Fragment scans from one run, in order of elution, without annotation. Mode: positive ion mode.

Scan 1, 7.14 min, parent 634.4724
strong (>30%): 291.2410 133.0907 247.2126 89.0632 177.1182
medium (5-30%): 165.0960 634.4691 121.0693 617.4473 292.2439

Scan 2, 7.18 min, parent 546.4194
strong (>30%): 133.0911 247.2148 291.2425 165.0966 121.0691 177.1185 89.0637 371.2246
medium (5-30%): 337.1140 147.0856

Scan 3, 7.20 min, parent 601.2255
strong (>30%): 601.2261
medium (5-30%): 381.1078 233.0866 479.1858
weak (<5%): 382.1106 133.0906 480.1866 599.3762 89.0632 234.0899

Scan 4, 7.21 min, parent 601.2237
strong (>30%): 601.2233
medium (5-30%): 479.1829 381.1064 233.0856
weak (<5%): 480.1861 133.0909 382.1099 89.0634 599.3778 177.1183

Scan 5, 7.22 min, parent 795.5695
strong (>30%): 795.5706
weak (<5%): 133.0900 793.5569 792.6213 177.1172 89.0638

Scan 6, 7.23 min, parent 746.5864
strong (>30%): 133.0904 746.5863 177.1175 89.0628
medium (5-30%): 729.5604 221.1462 730.5621 85.1045 315.3013 113.1366

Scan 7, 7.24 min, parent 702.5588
strong (>30%): 133.0902 89.0635 177.1178 702.5595
medium (5-30%): 685.5290 221.1432 85.1048 686.5374 117.0944 134.0941

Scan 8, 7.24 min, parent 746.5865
strong (>30%): 133.0904 746.5861 177.1182 89.0630
medium (5-30%): 729.5587 221.1451 315.3008 730.5629 265.1751 117.0947

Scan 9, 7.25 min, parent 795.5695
strong (>30%): 795.5703
weak (<5%): 133.0907 792.6211 793.4940 89.0634 793.5488 792.5031

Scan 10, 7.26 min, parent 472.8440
strong (>30%): 133.0905 89.0632 154.0902 177.1167 239.0604 142.0912 221.0520 251.0853
medium (5-30%): 207.0588 144.0840

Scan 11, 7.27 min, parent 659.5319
strong (>30%): 133.0900 89.0628 177.1176
medium (5-30%): 641.5026 154.0905 142.0906 482.3972 221.1450 85.1046 659.5341

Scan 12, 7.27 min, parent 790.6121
strong (>30%): 133.0901 790.6127 177.1169 89.0633
medium (5-30%): 773.5859 221.1451 774.5872 183.2157 134.0929 271.2704

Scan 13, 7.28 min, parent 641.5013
strong (>30%): 133.0905 89.0633 177.1170 639.4240
medium (5-30%): 85.1042 221.1439 134.0935 144.0798 261.2296 451.2456

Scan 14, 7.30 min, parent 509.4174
strong (>30%): 507.3413 89.0631 133.0895 177.1172
medium (5-30%): 85.1042 377.2239 71.0893 327.2073 99.1206 283.1833

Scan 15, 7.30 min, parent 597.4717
strong (>30%): 133.0889 89.0629 177.1162
medium (5-30%): 85.1041 595.3971 415.2641 134.0937 221.1412 111.1200 117.0934

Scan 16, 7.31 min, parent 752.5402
strong (>30%): 751.5376 752.5411

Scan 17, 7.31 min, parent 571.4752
strong (>30%): 133.0894 89.0629 177.1168
medium (5-30%): 553.4432 371.2365 85.1042 221.1436 554.4495 271.2708 113.1360

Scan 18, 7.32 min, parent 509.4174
strong (>30%): 133.0891 89.0626 177.1174 507.3415
medium (5-30%): 85.1043 71.0894 134.0930 327.2076 111.1203 289.1678

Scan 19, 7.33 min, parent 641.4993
strong (>30%): 133.0893 89.0627 177.1172
medium (5-30%): 85.1037 639.4203 117.0934 221.1445 71.0879 99.1204 113.1357

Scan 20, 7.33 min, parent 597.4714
strong (>30%): 133.0896 89.0628 177.1159
medium (5-30%): 85.1041 221.1443 595.3934 134.0926 111.1188 127.1512
weak (<5%): 117.0933

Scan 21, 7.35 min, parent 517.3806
strong (>30%): 517.3840
weak (<5%): 133.0898 89.0629 177.1148 449.1760 514.3266

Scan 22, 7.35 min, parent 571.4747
strong (>30%): 133.0896 89.0625 177.1166
medium (5-30%): 553.4464 371.2370 85.1043 554.4479 221.1445 327.2101 134.0930

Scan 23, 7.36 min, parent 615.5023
strong (>30%): 133.0894 177.1165 89.0629
medium (5-30%): 597.4729 415.2658 183.2148 85.1047 221.1439 598.4769 315.2989

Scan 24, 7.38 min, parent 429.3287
strong (>30%): 429.3296
weak (<5%): 89.0619 406.2671 251.0880 133.0901 277.1010 233.0753 207.0601 321.1287 71.0890

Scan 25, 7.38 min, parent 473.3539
strong (>30%): 473.3573
weak (<5%): 133.0902 89.0621 177.1166 450.2970 251.0853 471.3436 163.0820 117.0931 233.0722

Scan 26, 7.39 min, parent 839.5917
strong (>30%): 839.5925
weak (<5%): 133.0893 836.6458 177.1172 89.0625

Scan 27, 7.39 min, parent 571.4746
strong (>30%): 133.0893 89.0629 177.1165
medium (5-30%): 553.4454 371.2368 85.1042 183.2159 221.1446 554.4479 113.1358

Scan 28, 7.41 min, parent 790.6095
strong (>30%): 133.0897 790.6098 177.1171 89.0628
medium (5-30%): 773.5820 183.2153 221.1443 271.2707 117.0947 774.5866

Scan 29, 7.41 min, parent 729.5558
strong (>30%): 133.0896 177.1162 89.0625
medium (5-30%): 183.2153 221.1429 85.1042 117.0945 227.2424 315.2998 175.1015

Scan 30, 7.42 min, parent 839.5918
strong (>30%): 839.5925
weak (<5%): 133.0909 89.0631 501.2683 836.6450 177.1152 707.5091

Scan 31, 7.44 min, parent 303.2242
strong (>30%): 89.0261
medium (5-30%): 71.0159 145.0896 99.0111
weak (<5%): 117.0212 90.0301

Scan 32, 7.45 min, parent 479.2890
strong (>30%): 219.0107 137.0033 133.0894
medium (5-30%): 89.0631 177.1178 191.0153 477.3282 283.1810 330.1851 375.1584

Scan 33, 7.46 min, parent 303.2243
strong (>30%): 89.0267
medium (5-30%): 71.0157 145.0903 293.0767 99.0115 179.0028
weak (<5%): 249.0476 205.0181 294.0806 147.0415

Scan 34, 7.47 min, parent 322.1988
strong (>30%): 89.0261
medium (5-30%): 269.1410 145.0901 128.9905 71.0155 167.0620 146.9999 179.0076 207.0581 185.0789

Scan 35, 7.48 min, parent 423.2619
strong (>30%): 180.9944 152.9990 162.9835
medium (5-30%): 199.0054 134.9879
weak (<5%): 181.9978 237.0586

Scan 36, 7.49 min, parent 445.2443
strong (>30%): 443.3456 445.2442 389.1802
medium (5-30%): 315.1047 179.0726 259.0404 333.1158 343.1736 390.1835 177.0331

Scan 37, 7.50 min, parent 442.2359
strong (>30%): 389.1802 315.1051 179.0726 259.0410 180.9946 333.1155
medium (5-30%): 343.1730 177.0333 287.1098 371.1685

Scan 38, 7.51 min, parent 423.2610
strong (>30%): 180.9942 152.9986 162.9832
medium (5-30%): 199.0050 134.9876
weak (<5%): 181.9971 237.0582

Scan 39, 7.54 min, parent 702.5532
strong (>30%): 133.0893 89.0626 177.1163 702.5532
medium (5-30%): 183.2148 685.5277 271.2702 221.1440 85.1042 686.5281

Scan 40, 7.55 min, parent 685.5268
strong (>30%): 133.0887 89.0624 177.1163
medium (5-30%): 355.2903 183.2139 221.1443 117.0931 85.1042 71.0892 682.4598

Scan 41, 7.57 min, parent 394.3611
strong (>30%): 89.0626 195.1263 133.0890 85.1041
medium (5-30%): 71.0891 151.1004 177.1157 107.0728 113.1355 159.1183

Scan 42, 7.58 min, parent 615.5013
strong (>30%): 133.0891 89.0624 177.1162
medium (5-30%): 597.4714 183.2150 415.2635 271.2702 221.1429 85.1042 315.2961

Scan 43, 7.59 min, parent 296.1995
strong (>30%): 296.1987 251.0830 207.0604 277.1025 233.0740 183.0817
medium (5-30%): 161.0697 163.0315 181.0425 205.0936

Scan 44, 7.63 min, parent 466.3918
strong (>30%): 89.0621 133.0889
medium (5-30%): 177.1160 85.1041 283.1814 239.1539 134.0941 431.2546 183.2148 111.1189

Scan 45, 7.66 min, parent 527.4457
strong (>30%): 525.3647 525.8643 133.0891
medium (5-30%): 89.0624 177.1151 327.2081
weak (<5%): 239.1520 509.4196 85.1041 433.2964

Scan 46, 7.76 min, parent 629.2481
strong (>30%): 629.2478 409.1347
medium (5-30%): 261.1145 507.2091 133.0892 410.1368
weak (<5%): 325.2042 262.1189 287.0925 163.0760

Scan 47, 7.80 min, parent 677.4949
strong (>30%): 677.4960
medium (5-30%): 365.1434
weak (<5%): 337.1092 366.1451 631.4013 338.1132 675.4783 133.0877 395.3745 674.4234

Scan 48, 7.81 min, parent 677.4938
strong (>30%): 677.4954
medium (5-30%): 365.1425 337.1114
weak (<5%): 366.1484 675.4632 89.0612 338.1161 631.4081 133.0854 133.0703

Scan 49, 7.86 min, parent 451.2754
strong (>30%): 451.2752
medium (5-30%): 395.2099
weak (<5%): 89.0622 396.2195 133.0916 449.3275 205.1657 448.3207 85.1031 109.1058

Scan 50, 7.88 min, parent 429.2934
strong (>30%): 225.0805 151.0780 427.3470 179.0739 197.0847 427.3124 125.0989
medium (5-30%): 207.0696 125.0622 135.0828

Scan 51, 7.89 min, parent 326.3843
strong (>30%): 326.3847
medium (5-30%): 186.2252
weak (<5%): 187.2290 184.2106

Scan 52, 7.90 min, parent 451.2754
strong (>30%): 451.2752
medium (5-30%): 89.0613 133.0881 239.1526 177.1158
weak (<5%): 395.2180 151.0991 133.0661

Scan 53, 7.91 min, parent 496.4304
strong (>30%): 133.0896 89.0625 283.1822 85.1051
medium (5-30%): 177.1153 439.2045 154.0916 494.3490 239.1502

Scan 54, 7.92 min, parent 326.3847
strong (>30%): 326.3845
medium (5-30%): 186.2253
weak (<5%): 187.2295 184.2096

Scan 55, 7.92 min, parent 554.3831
strong (>30%): 554.3832
medium (5-30%): 551.3751
weak (<5%): 551.8771 117.0951 389.2551 552.3913 175.1357 133.0906 447.2962 281.1763

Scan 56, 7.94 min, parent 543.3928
strong (>30%): 117.0933 505.3481 331.2121 389.2603 447.3040 175.1356 313.2040 337.1121 157.1272
medium (5-30%): 133.0921

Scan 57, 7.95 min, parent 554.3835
strong (>30%): 554.3817
medium (5-30%): 551.3715
weak (<5%): 551.8854 117.0943 389.2570 175.1361 447.3006 133.0888 505.3481 89.0625

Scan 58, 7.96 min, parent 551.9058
strong (>30%): 549.3865 550.3917
medium (5-30%): 505.3454 389.2604 331.2185 133.0887 371.2534
weak (<5%): 117.0916 175.1349 332.2231

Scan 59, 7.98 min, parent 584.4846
strong (>30%): 133.0884 89.0624 177.1149
medium (5-30%): 371.2314 558.0314 221.1412 197.2312 85.1059 149.0662 134.0921

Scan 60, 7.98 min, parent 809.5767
strong (>30%): 809.5751
medium (5-30%): 184.0770 495.2672 133.0885 337.1107 806.5116
weak (<5%): 807.4756 89.0626 495.3645

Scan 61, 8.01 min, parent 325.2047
strong (>30%): 186.2253 325.2035
medium (5-30%): 184.2105 187.2309 215.0288 151.0032

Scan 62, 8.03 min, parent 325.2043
strong (>30%): 186.2249 325.2064
medium (5-30%): 184.2079 187.2294

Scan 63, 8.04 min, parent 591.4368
strong (>30%): 589.4391
medium (5-30%): 411.3681 412.3760

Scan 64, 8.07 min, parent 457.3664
strong (>30%): 455.3591 421.3535
medium (5-30%): 437.3494 422.3571 439.3623 175.1538 187.1526 133.1021 438.3501 403.3470

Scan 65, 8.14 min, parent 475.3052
strong (>30%): 307.1143 363.1787 251.0515
medium (5-30%): 364.1837 308.1165 419.2417 252.0526
weak (<5%): 365.1898 363.1210 147.1198

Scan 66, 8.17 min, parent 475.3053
strong (>30%): 363.1790 307.1140 251.0509
medium (5-30%): 364.1806 308.1178 252.0560 419.2409
weak (<5%): 365.1910 269.0638 420.2495

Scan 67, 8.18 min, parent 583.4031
strong (>30%): 583.4034
weak (<5%): 117.0932 505.3414 175.1356 580.3868 447.2967 233.1777 558.0187 389.2456 563.3842

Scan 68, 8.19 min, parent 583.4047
strong (>30%): 583.4038
weak (<5%): 389.2585 505.3431 313.2006 117.0944 175.1350 580.3985 580.8917 447.2955 581.4156

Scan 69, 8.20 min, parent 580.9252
strong (>30%): 117.0942 263.0031 389.2548 447.3005 180.9928 563.3917 175.1344 505.3421 157.1046 331.2139

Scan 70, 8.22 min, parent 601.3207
strong (>30%): 601.3217 315.1024
medium (5-30%): 545.2577 527.2472 259.0387 499.2510 179.0711 471.1838
weak (<5%): 316.1057 546.2618

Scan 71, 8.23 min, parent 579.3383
strong (>30%): 262.9996 180.9931 235.0040
medium (5-30%): 244.9890 319.0632 199.0037 264.0024 449.2007 219.0088 237.0561

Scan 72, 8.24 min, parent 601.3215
strong (>30%): 601.3215 315.1020
medium (5-30%): 259.0383 527.2471 545.2570 179.0709 499.2518 471.1827 316.1051
weak (<5%): 501.2668

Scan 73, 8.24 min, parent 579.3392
strong (>30%): 262.9990 180.9925 235.0039
medium (5-30%): 244.9882 319.0626 199.0036 219.0081 264.0025 162.9821 237.0561

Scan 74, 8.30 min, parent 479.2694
strong (>30%): 479.2699 423.2032
medium (5-30%): 367.1425 424.2119 364.1837 368.1451 252.0445 308.1133
weak (<5%): 477.3568

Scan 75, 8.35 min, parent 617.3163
strong (>30%): 617.3167 540.0151
medium (5-30%): 315.1028 477.9979 558.0250 269.1408 455.9952 475.9999 393.9763 179.0704

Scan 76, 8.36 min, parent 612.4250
strong (>30%): 612.4245
medium (5-30%): 180.9932 315.1017
weak (<5%): 269.1400 283.2674 259.0397 609.3423 409.1304 117.0925 237.0554

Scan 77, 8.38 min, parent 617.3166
strong (>30%): 617.3162 540.0146 477.9977 558.0250 315.1010
medium (5-30%): 455.9952 475.9994 269.1404 393.9765 413.9836

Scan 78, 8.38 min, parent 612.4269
strong (>30%): 612.4245
weak (<5%): 609.3381 175.1348 315.0994 180.9927 269.1382 117.0941 447.3031 209.0591 610.3416

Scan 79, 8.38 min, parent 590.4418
strong (>30%): 587.4202 588.4265 117.0929
medium (5-30%): 175.1359 209.0605 87.0467 157.1245 265.1233 397.2286 180.9923

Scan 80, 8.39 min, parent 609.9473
strong (>30%): 117.0931 175.1367 447.2973 563.3892 505.3418 180.9929 265.1278 607.4346 233.1766 389.2579

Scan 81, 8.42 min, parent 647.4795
strong (>30%): 337.1095 647.4776
medium (5-30%): 519.2640 645.4537 389.1269 177.1156 338.1131 264.2708 547.2561 329.1898

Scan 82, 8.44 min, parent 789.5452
strong (>30%): 789.5464
medium (5-30%): 184.0765 310.2868 309.2837
weak (<5%): 551.3259 311.2893 133.0912 552.3331 185.0766 691.5129

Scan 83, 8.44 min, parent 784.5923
strong (>30%): 309.2834
medium (5-30%): 310.2863 184.0751 133.0881 784.5916 89.0632
weak (<5%): 177.1121 311.2869 353.3142 767.5730

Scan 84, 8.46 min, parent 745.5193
strong (>30%): 745.5191
weak (<5%): 309.2836 310.2868 184.0759 311.2877 743.4858 742.5623

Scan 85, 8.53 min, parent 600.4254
strong (>30%): 115.0775
medium (5-30%): 311.1874 387.2379 445.2815 561.3655 116.0828 365.1426 503.3152 117.0928 428.2346

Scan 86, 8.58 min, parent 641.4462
strong (>30%): 641.4459
weak (<5%): 117.0932 337.1105 389.2527 447.3047 325.2025 371.2511 233.1780 175.1353 505.3455

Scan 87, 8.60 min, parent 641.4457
strong (>30%): 641.4451
weak (<5%): 117.0929 325.2037 389.2552 233.1758 337.1098 175.1363 186.1271 297.2819 313.2028

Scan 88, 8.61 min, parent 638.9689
strong (>30%): 117.0925 175.1358 447.2978 389.2581 233.1786 505.3436 621.4293 325.2032 297.2835 331.2159

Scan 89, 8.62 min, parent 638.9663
strong (>30%): 117.0922 175.1333 389.2554 447.3036 505.3399 325.2036 233.1798 157.1060 337.1065 621.4288

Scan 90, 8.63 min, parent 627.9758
strong (>30%): 117.0930 175.1354 505.3427 389.2552 447.3020 563.3827
medium (5-30%): 233.1788 621.4298 331.2121 157.1235

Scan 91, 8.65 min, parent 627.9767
strong (>30%): 117.0923 447.3004 175.1345 389.2559 505.3405 621.4261 233.1751
medium (5-30%): 625.0436 563.3865 313.1996

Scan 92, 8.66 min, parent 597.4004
strong (>30%): 597.4009
medium (5-30%): 574.3929 87.0454
weak (<5%): 574.8953 117.0920 371.2453 575.4007

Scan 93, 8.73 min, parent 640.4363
strong (>30%): 640.4371
medium (5-30%): 115.0769 325.2049
weak (<5%): 503.3201 337.1106 445.2746 563.3942 156.0942 447.2963 389.2552

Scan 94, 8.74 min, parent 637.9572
strong (>30%): 115.0778 325.2016 337.1089 635.4246
medium (5-30%): 117.0907 635.5016 97.0656 387.2446 634.4322 338.1120

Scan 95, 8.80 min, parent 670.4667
strong (>30%): 670.4658
weak (<5%): 175.1360 447.2985 563.3888 117.0919 389.2586 505.3414 621.4274 186.1276 331.2130

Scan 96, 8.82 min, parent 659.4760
strong (>30%): 117.0931 175.1355 447.2993 389.2568 505.3430 233.1788
medium (5-30%): 621.4273 563.3840 331.2126 313.2030

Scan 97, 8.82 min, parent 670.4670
strong (>30%): 670.4675
weak (<5%): 117.0922 175.1361 447.2990 389.2536 563.3843 313.2014 505.3429 233.1769 186.1263

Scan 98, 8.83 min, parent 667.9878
strong (>30%): 117.0932 389.2576 175.1367 505.3391 447.3010 621.4240 563.3856 233.1782 157.1078 331.2150

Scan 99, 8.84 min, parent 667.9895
strong (>30%): 117.0926 175.1357 447.2987 389.2545 563.3859 233.1777 505.3416 621.4247 186.1283 331.2137

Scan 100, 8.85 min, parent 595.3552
strong (>30%): 595.3554
medium (5-30%): 593.3392 539.2912 537.2780
weak (<5%): 539.2466 593.4123 144.0799 540.2880 481.2149 593.4753

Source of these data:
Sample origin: Homo sapiens
Mass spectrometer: maXis
Preparation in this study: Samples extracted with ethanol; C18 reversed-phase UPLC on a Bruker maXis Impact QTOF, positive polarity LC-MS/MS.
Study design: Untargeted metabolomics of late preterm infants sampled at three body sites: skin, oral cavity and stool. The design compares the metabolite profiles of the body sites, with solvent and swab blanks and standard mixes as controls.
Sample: material: oral cavity swab; clinical group: healthy late preterm infant; method: C18 RP-UPLC maXis Impact positive mode
Accession: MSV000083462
